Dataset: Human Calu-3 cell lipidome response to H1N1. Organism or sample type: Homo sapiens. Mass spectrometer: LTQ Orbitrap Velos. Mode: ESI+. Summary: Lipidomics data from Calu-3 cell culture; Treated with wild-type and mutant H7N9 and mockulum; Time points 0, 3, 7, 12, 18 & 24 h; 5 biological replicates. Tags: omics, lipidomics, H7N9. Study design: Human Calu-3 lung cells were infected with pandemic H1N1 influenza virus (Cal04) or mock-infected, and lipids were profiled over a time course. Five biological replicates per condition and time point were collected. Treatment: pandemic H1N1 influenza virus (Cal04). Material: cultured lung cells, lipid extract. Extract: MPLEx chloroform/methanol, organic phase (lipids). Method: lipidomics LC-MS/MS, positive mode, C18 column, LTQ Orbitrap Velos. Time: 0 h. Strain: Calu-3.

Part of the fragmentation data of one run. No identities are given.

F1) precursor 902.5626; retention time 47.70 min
mz,intensity
884.6138,999
817.6758,669
885.5538,497
843.7408,464
894.2441,358
815.7389,288
844.7814,271
867.0146,256
642.8990,234
625.7321,229
886.8798,202
701.6438,202
784.9479,144
726.3678,130
717.9037,122
227.0790,121
828.9641,120
716.5132,118
695.9061,117
782.7230,116
780.7249,111
621.8600,107
667.7638,106
697.8667,101
807.9104,94
300.0858,92
741.9579,85
871.5626,81
856.7106,80
703.0134,78
389.8354,77
386.3264,67
205.9917,63
287.1519,57
301.2863,56
814.9315,52

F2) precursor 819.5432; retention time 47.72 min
mz,intensity
463.2049,999
746.4454,321
220.1656,152
745.6047,149
801.6501,139
219.1012,138
802.7041,131
690.5206,125
760.6664,112
647.6104,100
634.6635,93
464.2576,92
759.6155,79
184.0405,74
481.2928,71
633.7057,69
632.8956,52
482.9533,50
482.3090,48
577.4635,45
578.3904,43
527.6440,39
776.1354,38
689.4745,36
515.3762,35
537.6361,32
370.2118,30
761.6897,30
528.4373,30
549.3820,25
673.6104,24
576.8589,22
350.1859,22
283.0854,22
757.8987,22
565.5424,21

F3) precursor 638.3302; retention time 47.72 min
mz,intensity
432.1719,999
638.3358,963
431.1683,700
368.2013,319
311.1361,292
526.1749,262
582.2352,245
312.1392,230
367.1983,225
281.1259,215
282.1293,210
337.0186,190
243.0147,163
255.0746,153
393.0813,153
338.1920,126
338.0222,117
375.1078,111
394.0849,107
147.1145,102
225.0635,101
311.2893,97
525.1710,94
337.1885,94
386.2101,89
385.2075,86
470.1108,85
161.0340,79
283.2581,78
376.1114,71
256.0771,67
148.1181,59
184.0711,57
179.0447,53
320.0488,51
163.0494,50

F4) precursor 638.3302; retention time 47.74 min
mz,intensity
432.1630,999
582.2698,989
431.2573,758
376.1604,416
375.1811,387
581.2637,221
368.2318,138
514.5588,89
367.1927,85
337.2169,73
281.1320,70
353.1523,66
316.1185,63
354.3283,60
282.1213,56
620.5939,54
386.2608,42
621.4767,41
595.9958,40
417.1734,39
606.4372,37
311.1007,34
338.3279,33
226.0895,32
418.4038,31
629.2156,31
428.2124,31
385.0443,30
525.2871,28
542.5462,27
356.2586,26
591.4860,25
312.2290,23
602.3934,23
594.2777,22
238.0340,22

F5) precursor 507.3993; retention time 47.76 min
mz,intensity
489.5150,999
462.2675,371
447.6549,220
224.9990,164
449.3409,114
433.4181,113
490.3985,102
419.4513,98
479.4169,93
395.2198,74
448.6800,67
464.4837,66
414.9474,64
339.2120,62
435.4322,62
253.1392,61
234.9985,53
471.5677,53
431.4648,52
487.6797,46
445.4760,46
203.0692,45
213.1467,44
373.4382,42
293.2472,42
280.2611,40
450.0842,40
465.7633,40
429.0392,35
306.2235,34
159.1467,32
463.4334,32
430.3441,32
319.2346,31
375.4321,31
153.0427,29

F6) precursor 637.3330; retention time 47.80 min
mz,intensity
637.3318,999
431.1683,655
367.1978,215
311.1360,163
581.2326,134
375.1065,100
281.1259,80
337.1876,75
525.1700,60
385.2083,57
255.0740,35
243.0143,29
393.0799,28
353.1817,27
184.0701,23
293.1260,20
337.0201,18
297.1208,17
225.0639,17
319.0444,16
315.1311,16
605.3029,15
417.1529,14

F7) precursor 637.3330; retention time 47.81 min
mz,intensity
431.1871,999
581.2944,460
375.1036,451
367.1683,135
417.3012,54
311.1787,39
385.2715,38
281.2476,37
337.3409,37
353.2148,36
319.0968,35
315.1731,27
605.5267,26
525.3261,26

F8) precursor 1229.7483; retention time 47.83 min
mz,intensity
1211.7500,999
1166.7638,876
583.6907,460
881.9625,386
1113.5969,320
540.8441,302
1155.1146,300
1197.7124,276
947.1816,248
1115.0010,226
1185.9962,216
560.8588,203
1170.8495,196
1126.5870,196
1202.2778,166
669.0553,153
1190.0677,132
601.3755,115
699.5579,110
1106.6334,110
1089.7838,107
1190.7596,87
1006.8986,57

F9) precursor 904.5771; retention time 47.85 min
mz,intensity
819.5995,999
286.9609,188
845.7948,106
889.6781,101
887.0183,96
886.0177,87
887.9003,83
848.4622,80
726.5450,56
843.7430,49
844.7338,38
817.6580,34
784.3268,33
395.3737,33
724.7819,31
686.5751,28
820.6923,28
831.6110,28
714.3115,24
884.8755,23
776.5233,23

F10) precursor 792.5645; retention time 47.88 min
mz,intensity
733.5487,999
184.0357,638
586.2366,339
437.1764,319
774.6473,309
463.2903,298
508.3798,282
770.5330,281
646.7622,279
763.2858,232
669.5518,226
481.6924,202
683.5154,192
465.2743,188
698.6793,168
689.6418,168
723.1975,164
775.3905,155
340.2155,149
526.3123,139
462.3875,127
479.4833,123
420.2881,111
760.5227,97
734.3170,82
485.3978,57
651.5379,56
424.3760,51
433.3313,51
607.4972,24

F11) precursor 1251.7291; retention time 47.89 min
mz,intensity
1251.7271,999
885.5972,111
886.5995,89
1048.6495,47
884.5950,42
1047.6489,39
388.1144,11
1046.6431,8
389.1184,5

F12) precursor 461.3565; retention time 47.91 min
mz,intensity
307.1498,999
321.2191,838
289.1882,673
443.4231,521
141.1539,447
303.2690,343
155.1621,337
444.3733,167
149.0680,150
99.0814,121
377.7497,116
420.2491,81
438.8770,70
255.1219,55
290.2707,53
384.3553,50
341.1535,49
309.3015,48
304.2866,46
347.0120,42
160.0338,41
429.3599,41
357.7324,40
244.0978,39
401.3391,37
330.3465,35
383.4592,35
432.4458,31
411.8698,31
418.3081,29
400.4572,29
261.1044,27
417.2812,27
299.3321,26
277.1940,24
319.3831,24
